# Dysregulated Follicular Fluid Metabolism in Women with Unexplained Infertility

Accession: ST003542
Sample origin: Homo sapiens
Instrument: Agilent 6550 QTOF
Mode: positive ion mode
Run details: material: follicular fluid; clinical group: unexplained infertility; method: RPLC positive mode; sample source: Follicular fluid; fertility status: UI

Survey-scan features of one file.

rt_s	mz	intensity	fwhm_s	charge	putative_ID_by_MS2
435	560.3565	3.0e4	16	-
435	258.2750	2.6e4	59	1
435	356.2738	2.3e4	33	1
438	315.2289	9.8e6	49	1	C21H31O2+
438	297.2169	1.3e5	39	1
438	268.2594	7.9e4	32	1
438	414.2333	4.6e4	29	-
438	369.1765	4.2e4	31	1
438	109.0630	3.8e4	46	-
438	119.0472	2.6e4	137	-
438	279.2073	2.5e4	36	1
438	128.0596	2.5e4	82	-
438	629.4475	2.3e4	30	1
440	473.3162	2.5e4	39	1
440	255.2070	2.0e4	75	-
440	457.2201	1.9e4	43	1
444	301.1372	4.0e5	33	1
444	149.0208	2.6e5	36	1
444	578.3678	2.4e5	12	1
444	279.1551	1.9e5	36	1
444	324.2124	1.6e5	39	1
444	652.4033	9.8e4	14	1
444	205.0826	7.5e4	36	1
444	583.3222	2.9e4	12	-
444	121.0262	2.7e4	36	-
444	736.4230	2.6e4	14	-
444	667.2299	1.8e4	34	1
447	609.2739	2.1e6	29	1
447	604.3817	2.0e4	11	-
452	358.2888	2.0e4	36	1
455	302.3012	3.6e5	39	1
455	370.2899	1.6e5	42	1
457	622.3933	1.9e5	12	1
457	696.4286	5.0e4	12	1
457	414.3031	2.6e4	71	-
457	627.3475	2.1e4	12	-
461	394.2891	3.0e4	47	-
461	471.3013	2.8e4	36	-
461	148.1098	1.9e4	19	-
464	478.3822	6.8e4	33	1
